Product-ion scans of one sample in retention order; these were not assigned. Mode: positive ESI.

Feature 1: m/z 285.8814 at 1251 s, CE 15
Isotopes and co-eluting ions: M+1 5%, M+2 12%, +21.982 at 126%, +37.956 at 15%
Mass;Rel. Int.
123.894;0.11
132.901;0.08
142.873;0.06
149.908;0.09
150.911;0.06
164.834;0.12
192.069;0.08
194.861;0.07
207.875;0.10
209.873;1.00
210.869;0.07
210.876;0.07
213.873;0.07
220.878;0.07
227.883;0.13
227.889;0.07
229.873;0.07
229.887;0.08
250.897;0.11
250.908;0.09
260.943;0.10
268.914;0.09

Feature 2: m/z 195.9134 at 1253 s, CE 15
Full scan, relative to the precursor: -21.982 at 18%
Mass;Rel. Int.
126.949;0.78
139.956;1.00

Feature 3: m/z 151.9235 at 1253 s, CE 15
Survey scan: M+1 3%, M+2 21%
Mass;Rel. Int.
104.984;0.70
122.277;0.61
124.075;1.00

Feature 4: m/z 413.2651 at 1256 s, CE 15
Mass;Rel. Int.
153.982;0.36
165.139;0.27
187.126;0.43
188.863;0.30
195.994;0.27
243.868;0.32
252.822;0.39
256.849;1.00
265.804;0.95
272.788;0.35
288.788;0.27
303.757;0.29
304.836;0.34
311.824;0.34
326.792;0.39
326.804;0.50
348.837;0.34
350.857;0.36
357.812;0.45
357.840;0.30
363.821;0.28
371.804;0.30

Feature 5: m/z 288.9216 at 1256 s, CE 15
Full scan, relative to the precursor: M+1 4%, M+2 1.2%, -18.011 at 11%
Mass;Rel. Int.
110.980;0.38
116.930;0.36
120.081;0.74
127.889;0.49
128.870;0.64
134.161;0.51
171.869;0.72
172.859;0.97
173.867;1.00
185.936;0.49
194.874;0.44
195.839;0.46
206.899;0.44
208.877;0.38
208.947;0.46
209.870;0.51
211.845;0.38
228.906;0.90
232.906;0.41
234.097;1.00
251.903;0.92
254.923;0.41

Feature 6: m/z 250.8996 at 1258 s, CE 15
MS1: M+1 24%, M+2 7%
Mass;Rel. Int.
105.040;0.31
114.018;1.00
118.053;0.33
133.913;0.44
134.940;0.31
165.072;0.35
170.872;0.37
183.916;0.71
190.925;0.29
192.915;0.71
198.141;0.45

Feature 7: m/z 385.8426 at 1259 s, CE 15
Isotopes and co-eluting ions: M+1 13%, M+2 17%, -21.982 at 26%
Mass;Rel. Int.
132.091;1.00
143.858;0.57
177.068;0.26
191.017;0.64
195.889;0.30
236.858;0.26
251.839;0.38
256.850;0.83
264.797;0.26
266.787;0.32
267.797;0.41
271.846;0.28
272.849;0.45
278.832;0.54
282.821;0.39
284.791;0.43
287.847;0.38
300.319;0.28
321.716;0.26
335.839;0.68
351.847;0.26
369.824;0.32

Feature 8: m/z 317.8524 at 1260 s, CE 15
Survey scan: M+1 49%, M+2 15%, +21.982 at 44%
Mass;Rel. Int.
116.935;0.92
130.907;0.63
143.864;0.96
157.103;0.87
169.871;0.29
181.871;0.27
188.871;0.61
204.940;0.29
212.861;0.32
212.867;0.36
214.772;0.74
215.820;0.38
220.881;1.00
221.084;0.31
233.828;0.58
238.877;0.32
249.878;0.32
255.809;0.29
267.329;0.72
276.749;0.27
300.869;0.25
302.794;0.47

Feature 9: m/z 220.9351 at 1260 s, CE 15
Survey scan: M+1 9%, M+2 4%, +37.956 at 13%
Mass;Rel. Int.
132.906;0.44
133.911;0.67
137.918;0.45
150.912;0.28
151.924;1.00
155.043;0.46
209.149;0.49

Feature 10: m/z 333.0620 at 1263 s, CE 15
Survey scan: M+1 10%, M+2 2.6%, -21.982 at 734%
Mass;Rel. Int.
118.922;1.00
120.979;0.70
135.003;0.91
142.913;0.56
144.936;0.60
146.935;0.98
162.934;0.98
186.925;0.72
202.899;0.65
217.841;0.64
232.823;0.58
233.862;0.63
240.839;0.60
240.875;0.72
250.068;0.60
252.815;0.53
252.840;0.65
253.835;0.67
255.849;0.86
266.900;0.65
295.787;0.88
318.848;0.60

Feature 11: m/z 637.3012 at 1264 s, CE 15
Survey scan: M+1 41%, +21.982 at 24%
Mass;Rel. Int.
177.055;0.67
218.866;0.40
248.719;0.88
274.816;0.48
314.823;0.40
317.833;0.69
323.799;0.56
342.803;0.44
356.897;0.40
371.813;0.40
375.884;0.56
399.699;0.46
418.411;0.40
436.732;0.50
483.719;0.58
487.652;1.00
501.751;0.40
502.098;0.62
533.672;0.48
539.681;0.40
575.986;0.42
577.245;0.40

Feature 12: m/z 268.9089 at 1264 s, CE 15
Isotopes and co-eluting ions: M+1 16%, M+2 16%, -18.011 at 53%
Mass;Rel. Int.
115.865;0.31
136.036;0.87
153.064;0.41
170.906;0.41
178.906;0.38
180.840;0.35
187.874;0.35
189.866;0.26
190.875;0.31
191.987;0.57
192.869;1.00
196.896;0.26
206.905;0.61
207.878;0.57
209.876;0.80
209.889;0.65
209.897;0.31
212.872;0.50
227.884;0.28
231.870;0.39
254.947;0.48

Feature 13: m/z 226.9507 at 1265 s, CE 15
Mass;Rel. Int.
128.908;0.99
149.907;0.74
160.916;0.95
167.876;1.00

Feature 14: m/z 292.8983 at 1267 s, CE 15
Mass;Rel. Int.
111.079;0.34
128.873;0.26
130.925;0.29
131.095;0.43
133.022;0.27
134.946;0.30
146.933;0.26
171.856;0.30
184.886;0.21
187.856;0.21
190.874;0.45
202.843;0.23
206.902;0.38
208.875;0.27
209.874;1.00
210.878;0.30
232.952;0.59
234.826;0.54
234.834;0.29
236.821;0.29
254.837;0.25
275.833;0.23

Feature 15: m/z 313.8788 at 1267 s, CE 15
Mass;Rel. Int.
132.902;0.93
140.953;0.50
150.911;0.79
154.087;0.57
171.838;0.50
171.861;0.90
175.885;1.00
189.847;0.50
193.873;0.55
208.850;0.93
214.196;0.50
218.898;0.48
221.063;0.45
226.033;1.00
226.095;0.93
227.883;0.86
234.844;0.57
234.855;0.62
249.830;0.48
252.085;0.57
293.268;0.81
296.247;0.79

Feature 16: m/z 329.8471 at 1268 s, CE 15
Mass;Rel. Int.
112.923;0.19
123.896;0.20
135.001;0.24
156.889;0.25
159.873;0.24
186.135;0.21
204.834;0.24
223.811;0.24
240.874;0.21
244.811;0.20
249.826;0.28
249.834;0.73
252.829;0.27
260.811;0.24
268.926;0.21
269.836;0.21
270.846;1.00
271.825;0.21
287.842;0.30
289.849;0.38
290.920;0.27
307.850;0.38

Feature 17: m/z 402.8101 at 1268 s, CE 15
Mass;Rel. Int.
106.072;0.47
175.972;0.64
197.907;0.52
208.798;0.66
220.998;0.53
224.911;0.52
251.796;0.59
255.841;0.52
264.800;0.70
271.804;0.57
280.795;0.68
292.837;0.43
326.808;1.00
327.797;0.64
327.841;0.52
330.914;0.50
338.797;0.45
349.892;0.68
350.845;0.50
356.806;0.52
392.853;0.66
402.807;0.59

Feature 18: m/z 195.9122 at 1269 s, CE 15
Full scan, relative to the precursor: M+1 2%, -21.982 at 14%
Mass;Rel. Int.
138.950;0.36
150.915;1.00
151.922;0.93
158.904;0.43
171.982;0.62

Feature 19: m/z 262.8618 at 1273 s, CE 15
Mass;Rel. Int.
112.921;0.85
133.910;0.28
141.873;0.24
151.925;0.29
156.891;1.00
172.886;0.31
184.962;0.52
190.898;0.22
200.884;0.77
209.876;0.27
218.894;0.31
219.173;0.43

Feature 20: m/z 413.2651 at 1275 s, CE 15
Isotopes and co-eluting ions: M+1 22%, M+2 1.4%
Mass;Rel. Int.
191.911;0.69
204.835;0.57
210.936;0.79
212.261;0.52
219.867;0.56
272.784;0.50
274.863;0.48
285.829;0.67
288.775;0.69
291.810;0.50
299.858;0.54
301.138;1.00
311.797;0.63
311.816;0.98
318.792;0.79
326.798;0.81
326.836;0.81
338.760;0.52
356.806;0.96
366.758;0.65
395.775;0.79
413.263;0.98

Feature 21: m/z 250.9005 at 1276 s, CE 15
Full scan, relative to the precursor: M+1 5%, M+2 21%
Mass;Rel. Int.
128.869;0.22
132.905;0.23
141.073;0.69
147.896;0.21
151.915;0.28
151.922;1.00
160.925;0.26
167.916;0.22
172.884;0.70
187.930;0.32
191.848;0.19
193.909;0.25
194.910;0.21
207.938;0.26
218.887;0.36

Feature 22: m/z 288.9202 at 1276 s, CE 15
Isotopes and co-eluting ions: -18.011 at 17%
Mass;Rel. Int.
104.131;0.29
127.865;0.25
132.906;0.27
172.866;0.78
179.043;0.24
180.926;0.22
194.868;0.41
196.879;0.70
201.139;0.29
202.895;0.25
206.975;0.24
207.873;0.21
208.903;0.22
210.871;0.27
211.867;1.00
212.870;0.39
214.842;0.24
226.942;0.21
227.888;0.34
240.758;0.40
261.834;0.26
273.919;0.25

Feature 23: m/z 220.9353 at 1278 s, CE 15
Mass;Rel. Int.
102.022;0.73
111.891;0.43
116.932;0.34
131.898;0.35
133.911;0.48
134.901;0.35
142.890;0.43
144.072;1.00
147.909;0.70
149.905;0.30
156.888;0.65
180.062;0.50

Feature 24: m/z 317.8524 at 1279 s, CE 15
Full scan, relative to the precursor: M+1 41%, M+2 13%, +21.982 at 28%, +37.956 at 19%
Mass;Rel. Int.
101.964;0.23
132.903;0.31
142.906;0.26
170.940;0.34
186.878;0.31
188.920;0.38
191.822;0.22
194.898;1.00
200.898;0.22
208.883;0.41
209.872;0.29
232.083;0.24
233.836;0.62
246.812;0.29
248.275;0.24
251.875;0.24
257.855;0.31
259.909;0.63
264.872;0.24
268.859;0.31
276.859;0.25
278.786;0.35

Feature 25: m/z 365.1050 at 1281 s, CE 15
Mass;Rel. Int.
152.056;0.73
156.885;0.37
167.871;0.63
192.852;0.57
192.890;0.41
204.051;0.71
217.869;0.49
238.847;0.37
242.791;0.39
244.799;0.39
248.844;0.47
259.142;0.61
264.801;0.43
279.861;0.39
289.835;1.00
292.837;0.43
301.345;0.65
302.887;0.75
308.836;0.41
309.807;0.41
310.090;0.47
310.826;0.49

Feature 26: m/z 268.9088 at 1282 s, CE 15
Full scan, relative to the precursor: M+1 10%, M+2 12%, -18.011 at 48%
Mass;Rel. Int.
130.088;0.35
134.998;0.24
143.162;0.61
171.860;0.30
176.880;0.26
178.905;0.58
182.936;0.30
189.864;0.32
192.875;0.29
196.920;0.33
199.075;0.29
204.095;0.26
204.902;0.29
206.900;0.64
209.874;0.29
213.093;1.00
218.888;0.29
228.893;0.71
233.861;0.33
234.890;0.33
242.124;0.32
250.964;0.36

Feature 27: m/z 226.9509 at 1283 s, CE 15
Mass;Rel. Int.
112.901;0.38
132.903;0.48
136.904;0.48
149.905;1.00
154.872;0.90
158.897;0.43

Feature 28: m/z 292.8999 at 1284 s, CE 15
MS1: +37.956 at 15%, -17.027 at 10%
Mass;Rel. Int.
109.032;0.24
109.979;0.37
118.918;0.43
128.869;0.32
142.883;0.21
164.985;0.20
171.853;0.24
171.860;0.33
172.884;0.23
184.885;0.22
187.922;0.29
195.837;0.38
202.882;0.25
204.892;0.27
210.880;0.22
216.834;0.25
227.888;0.47
233.832;0.35
255.877;1.00
258.881;0.24
258.892;0.25
277.153;0.47

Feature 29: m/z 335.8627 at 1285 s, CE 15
Mass;Rel. Int.
144.911;0.30
163.077;0.30
180.900;0.35
188.841;0.59
189.847;1.00
189.873;0.30
198.903;0.29
207.000;0.41
207.841;0.33
207.903;0.41
226.811;0.65
233.827;0.36
234.844;0.33
234.874;0.29
247.837;0.35
248.986;0.27
255.852;0.36
264.862;0.25
273.866;0.25
274.895;0.27
277.795;0.71
279.876;0.32

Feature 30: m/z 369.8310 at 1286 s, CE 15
Mass;Rel. Int.
123.157;0.36
134.014;1.00
146.916;0.31
162.080;0.30
171.856;0.33
206.836;0.31
208.875;0.29
210.844;0.31
213.195;0.26
226.065;0.26
227.788;0.24
241.863;0.27
245.096;0.42
248.826;0.46
253.848;0.40
254.930;0.21
256.816;0.24
264.798;0.37
271.782;0.39
279.817;0.24
287.013;0.30
310.806;0.21

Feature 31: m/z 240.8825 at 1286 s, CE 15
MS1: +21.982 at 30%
Mass;Rel. Int.
100.909;0.56
127.086;1.00
149.908;0.53
156.867;0.44
164.097;0.41
164.924;0.94
172.863;0.47
174.860;0.94
178.893;0.65
187.891;0.44
216.762;0.47

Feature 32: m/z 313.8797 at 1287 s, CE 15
Mass;Rel. Int.
135.115;0.39
139.890;0.31
144.934;0.73
153.009;0.28
164.874;0.36
171.853;0.33
187.833;0.70
188.838;0.28
189.866;0.49
190.871;0.46
196.844;0.37
200.034;0.36
204.832;1.00
210.847;0.40
227.883;0.60
232.853;0.42
244.090;0.37
254.884;0.42
256.870;0.51
257.118;0.39
261.848;0.31
266.911;0.43

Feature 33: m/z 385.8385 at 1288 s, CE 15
Mass;Rel. Int.
119.935;0.69
150.944;0.80
182.982;0.60
223.854;0.77
228.970;0.83
250.116;0.86
250.977;0.66
252.904;0.74
257.817;0.91
271.850;0.66
272.841;0.69
276.823;0.77
287.782;0.83
292.887;0.83
297.844;0.63
298.809;0.86
301.831;0.80
305.318;1.00
309.836;0.74
327.820;0.66
340.803;0.60
348.804;0.69

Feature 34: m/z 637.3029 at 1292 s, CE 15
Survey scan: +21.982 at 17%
Mass;Rel. Int.
116.991;0.45
215.126;0.70
323.204;0.48
325.821;0.85
346.774;0.97
366.912;0.79
421.719;0.67
422.194;0.67
422.727;0.45
430.748;0.45
436.735;0.45
439.186;0.45
449.452;0.61
456.662;0.48
467.793;0.79
483.724;0.67
484.724;0.55
487.783;0.67
545.977;0.67
547.135;0.70
561.649;0.55
597.829;1.00

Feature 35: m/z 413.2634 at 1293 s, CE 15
Mass;Rel. Int.
189.859;0.46
189.913;0.60
192.015;0.57
194.880;0.41
218.894;0.51
230.036;0.57
246.824;0.92
258.838;0.69
264.797;0.58
265.802;0.55
265.808;0.69
266.802;0.67
267.805;1.00
280.135;0.55
283.820;0.46
296.830;0.42
301.134;0.48
319.755;0.55
336.775;0.60
353.789;0.88
354.770;0.57
413.260;0.58

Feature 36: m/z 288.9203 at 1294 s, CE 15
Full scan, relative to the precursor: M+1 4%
Mass;Rel. Int.
136.062;0.62
137.956;0.35
141.028;0.40
144.928;0.62
150.917;0.98
173.862;0.35
186.904;0.40
193.869;0.51
202.891;0.51
202.897;0.59
204.842;0.47
209.870;0.45
212.870;0.64
212.883;1.00
213.901;0.56
214.878;0.58
214.922;0.45
229.127;0.64
232.872;0.47
236.862;0.36
244.872;0.44
273.094;0.71

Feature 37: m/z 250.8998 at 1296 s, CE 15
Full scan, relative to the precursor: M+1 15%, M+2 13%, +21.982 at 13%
Mass;Rel. Int.
104.050;0.24
119.007;0.26
128.869;0.24
129.958;0.26
130.928;0.69
132.904;1.00
133.915;0.26
134.895;0.26
134.914;0.26
140.899;0.34
150.916;0.28
151.921;0.64
163.038;0.36
167.874;0.36
167.915;0.47
169.934;0.62
171.972;0.52
180.032;0.57
189.873;0.53
200.918;0.28
202.941;0.52
220.805;0.52

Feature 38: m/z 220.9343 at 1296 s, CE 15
Mass;Rel. Int.
111.891;0.33
132.904;0.73
133.904;0.42
133.913;1.00
146.860;0.40
148.909;0.47
152.920;0.42
165.066;0.71
180.929;0.47
196.208;0.56
196.923;0.33

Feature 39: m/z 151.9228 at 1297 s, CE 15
Mass;Rel. Int.
101.897;0.58
120.244;1.00

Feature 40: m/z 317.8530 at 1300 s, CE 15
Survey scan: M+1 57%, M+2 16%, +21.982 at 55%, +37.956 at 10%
Mass;Rel. Int.
116.935;0.76
143.086;0.60
147.070;0.64
153.065;0.64
170.872;0.57
178.851;0.38
189.050;0.40
189.830;0.40
198.834;0.45
211.854;0.62
212.819;0.57
214.878;0.45
216.836;0.64
219.101;0.67
231.873;0.81
234.837;0.52
252.958;0.48
256.835;0.62
256.882;1.00
260.836;0.57
268.898;0.43
290.826;0.36

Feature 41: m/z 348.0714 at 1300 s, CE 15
Mass;Rel. Int.
119.030;0.16
119.035;0.16
132.906;0.18
136.061;1.00
151.924;0.14
156.890;0.23
204.830;0.56
204.839;0.18
209.096;0.25
209.913;0.15
224.842;0.13
251.887;0.25
256.852;0.18
258.322;0.34
265.833;0.21
266.831;0.34
267.835;0.14
287.843;0.13
309.800;0.28
310.843;0.21
311.839;0.17
334.102;0.13

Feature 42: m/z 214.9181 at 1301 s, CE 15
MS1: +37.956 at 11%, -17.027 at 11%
Mass;Rel. Int.
112.923;0.77
131.904;0.55
132.901;1.00
144.867;0.51

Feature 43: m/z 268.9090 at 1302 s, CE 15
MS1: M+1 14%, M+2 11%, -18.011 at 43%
Mass;Rel. Int.
110.907;0.18
111.901;0.17
141.876;0.24
150.913;0.41
154.038;0.30
157.023;0.25
162.910;0.25
189.871;0.33
192.872;0.21
192.880;0.29
204.875;0.38
206.898;0.38
210.878;1.00
210.886;0.21
211.138;0.22
211.886;0.20
212.861;0.28
224.914;0.22
233.854;0.16
252.833;0.30
254.870;0.17
262.766;0.16

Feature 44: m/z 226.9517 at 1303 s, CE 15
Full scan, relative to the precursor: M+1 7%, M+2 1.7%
Mass;Rel. Int.
116.932;0.47
132.901;1.00
132.907;0.44
150.902;0.55
169.870;0.47
169.935;0.45
184.102;0.37
189.004;0.60
190.894;0.65
205.886;0.35

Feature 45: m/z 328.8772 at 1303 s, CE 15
Mass;Rel. Int.
100.930;0.36
158.925;0.28
217.862;0.18
234.834;0.20
234.844;0.20
240.879;0.30
241.855;0.24
242.835;0.25
249.829;0.45
249.836;0.22
250.836;0.18
253.823;0.28
269.918;0.22
270.813;0.29
270.838;0.67
271.835;0.19
287.843;0.43
287.852;1.00
288.845;0.21
289.846;0.36
293.780;0.28
296.806;0.18

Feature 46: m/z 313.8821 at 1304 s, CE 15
Mass;Rel. Int.
135.004;0.64
136.067;0.93
136.927;0.61
157.861;0.49
180.894;0.51
187.831;0.69
189.825;0.48
191.906;0.56
200.847;0.49
205.832;0.53
205.837;1.00
209.879;0.83
218.833;0.64
225.888;0.49
232.829;0.59
248.828;0.59
250.836;0.71
253.891;0.56
255.886;0.64
256.824;0.49
260.843;0.78
297.095;0.66

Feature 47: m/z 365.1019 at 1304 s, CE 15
Mass;Rel. Int.
142.952;0.30
180.218;0.36
198.832;0.48
202.835;0.30
235.876;0.42
236.135;0.25
236.855;0.26
248.821;0.26
256.282;0.38
262.870;0.30
276.797;0.25
285.099;0.25
286.320;0.26
287.960;0.28
289.838;0.34
294.868;0.34
300.835;0.31
300.848;1.00
309.798;0.28
329.238;0.27
335.854;0.35
365.104;0.45

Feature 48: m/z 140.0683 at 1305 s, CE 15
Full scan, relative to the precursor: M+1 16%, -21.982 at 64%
Mass;Rel. Int.
109.566;0.55
113.966;1.00
137.199;0.63

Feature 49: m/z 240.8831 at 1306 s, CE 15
Mass;Rel. Int.
125.925;0.45
132.958;0.50
144.930;0.50
156.887;1.00
165.908;0.58
169.949;0.35
172.857;0.55
173.096;0.35
173.871;0.52
173.923;0.65
178.911;0.38
180.920;0.47
187.916;0.38
192.927;0.55
192.978;0.43
198.933;0.37
200.062;0.48
200.848;0.82
226.920;0.60
237.949;0.95

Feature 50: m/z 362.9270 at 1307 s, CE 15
Mass;Rel. Int.
112.117;1.00
162.921;0.73
180.895;0.40
188.872;0.62
202.077;0.53
206.864;0.42
216.917;0.58
221.882;0.49
227.844;0.58
231.860;0.53
232.809;0.49
245.867;0.49
248.877;0.60
250.718;0.64
257.963;0.64
261.852;0.64
278.792;0.51
289.864;0.80
292.886;0.44
329.799;0.58
344.885;0.47
347.093;0.47

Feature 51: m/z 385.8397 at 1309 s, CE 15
Mass;Rel. Int.
132.086;0.36
148.059;0.42
150.028;0.61
175.013;0.70
189.016;0.50
191.141;0.52
211.231;0.73
245.054;0.55
249.834;0.64
254.848;0.98
265.807;0.52
276.825;0.80
281.174;0.43
281.811;0.50
282.808;0.36
284.804;0.43
290.157;0.71
295.161;0.50
295.195;0.41
306.138;0.52
319.292;1.00
349.884;0.61

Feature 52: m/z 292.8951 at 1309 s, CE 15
Mass;Rel. Int.
129.069;0.41
152.915;0.36
174.890;0.73
187.827;0.43
189.937;0.43
190.871;0.75
198.837;0.57
200.040;0.73
209.870;1.00
213.841;0.39
216.855;0.52
227.187;0.57
227.881;0.43
231.938;0.36
232.835;0.59
236.992;0.73
244.057;0.70
246.809;0.48
252.841;0.43
264.866;0.68
276.900;0.77
276.908;0.82

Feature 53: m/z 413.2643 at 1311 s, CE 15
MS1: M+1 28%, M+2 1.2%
Mass;Rel. Int.
110.073;0.42
150.924;0.54
180.027;0.56
192.848;0.27
204.835;1.00
216.865;0.27
222.870;0.46
228.864;0.38
256.863;0.35
265.804;0.29
278.877;0.31
284.854;0.28
295.799;0.36
300.823;0.38
301.138;0.87
306.775;0.40
322.748;0.29
322.794;0.36
325.785;0.33
329.804;0.31
329.856;0.47
413.266;0.32

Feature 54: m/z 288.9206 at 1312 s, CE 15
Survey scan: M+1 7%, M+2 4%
Mass;Rel. Int.
117.068;0.42
130.894;0.43
142.875;0.34
157.910;0.65
158.871;0.49
171.859;0.32
172.863;0.42
201.909;0.29
204.841;0.32
206.903;0.52
210.869;0.34
211.871;1.00
213.872;0.57
226.862;0.40
227.881;0.31
229.874;0.31
232.830;0.29
233.834;0.34
241.881;0.34
242.863;0.29
251.840;0.29
256.892;0.29

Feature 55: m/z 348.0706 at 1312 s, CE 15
Mass;Rel. Int.
112.921;0.29
128.894;0.30
136.059;0.21
136.063;1.00
145.939;0.24
148.062;0.21
156.880;0.26
201.847;0.20
204.834;0.75
204.857;0.21
248.829;0.43
248.838;0.23
249.832;0.69
250.826;0.21
262.866;0.24
266.004;0.24
266.832;0.23
273.830;0.41
287.840;0.21
311.839;0.25
312.836;0.24
314.822;0.21

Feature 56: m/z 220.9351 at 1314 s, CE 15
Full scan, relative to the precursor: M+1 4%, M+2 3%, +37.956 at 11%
Mass;Rel. Int.
116.874;0.27
129.059;0.27
129.902;0.60
130.912;0.27
132.906;0.65
133.912;1.00
134.897;0.33
141.917;0.38
149.931;0.60
150.913;0.40
157.898;0.31
166.072;0.29
168.081;0.95
180.088;0.25
183.809;0.80
188.863;0.33
213.831;0.29

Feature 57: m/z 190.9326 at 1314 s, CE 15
Mass;Rel. Int.
107.050;0.41
128.871;0.41
132.903;0.89
132.908;0.36
134.896;0.96
135.041;1.00
174.880;0.55
176.948;0.36

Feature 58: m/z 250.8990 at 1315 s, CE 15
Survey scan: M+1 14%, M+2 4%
Mass;Rel. Int.
121.052;0.50
132.904;1.00
133.906;0.67
133.911;0.78
136.892;0.41
145.102;0.43
150.915;0.93
152.909;0.59
162.939;0.39
163.955;0.43
166.906;0.68
170.920;0.59
187.873;0.39
189.845;0.34
190.996;0.34
198.926;0.36
204.834;0.32
205.834;0.57
216.856;0.57
219.257;0.55

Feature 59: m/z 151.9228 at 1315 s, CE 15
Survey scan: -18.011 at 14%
Mass;Rel. Int.
113.964;1.00

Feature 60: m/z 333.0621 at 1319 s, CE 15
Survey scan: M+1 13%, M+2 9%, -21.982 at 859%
Mass;Rel. Int.
132.904;0.50
132.908;0.42
151.121;0.29
157.104;0.51
172.863;0.46
176.901;0.33
198.010;0.37
218.019;0.29
230.118;0.43
230.889;0.47
232.822;0.53
241.880;0.30
256.850;0.34
263.057;0.28
268.867;0.44
268.877;0.33
274.790;0.45
280.307;0.51
290.851;0.32
295.198;0.38
299.846;0.38
322.294;1.00

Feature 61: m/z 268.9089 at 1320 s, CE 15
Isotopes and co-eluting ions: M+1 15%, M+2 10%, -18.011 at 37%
Mass;Rel. Int.
124.901;0.18
127.884;0.12
144.919;0.17
150.933;0.14
160.123;0.13
171.863;0.14
181.099;0.15
191.240;0.22
192.869;0.30
194.872;0.16
200.926;0.21
204.835;0.16
206.904;0.30
209.873;0.42
210.882;1.00
212.870;0.31
222.916;0.17
228.894;0.16
230.874;0.25
235.851;0.14
242.924;0.16
254.871;0.24

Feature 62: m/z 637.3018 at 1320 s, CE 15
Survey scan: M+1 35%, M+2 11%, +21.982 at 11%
Mass;Rel. Int.
162.940;0.48
227.967;0.95
251.067;0.62
268.817;0.93
322.820;0.43
375.205;0.40
401.475;0.55
412.754;0.74
414.699;0.38
430.738;0.40
441.740;0.36
443.686;0.36
443.821;0.36
458.661;0.38
487.178;1.00
509.688;0.40
514.702;0.95
518.112;0.76
540.932;0.67
555.649;0.40
594.704;0.45
619.755;0.38

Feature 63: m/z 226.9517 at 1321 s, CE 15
Mass;Rel. Int.
134.908;0.92
150.913;0.88
185.882;1.00
192.915;0.75

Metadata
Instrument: Waters SYNAPT G2-S
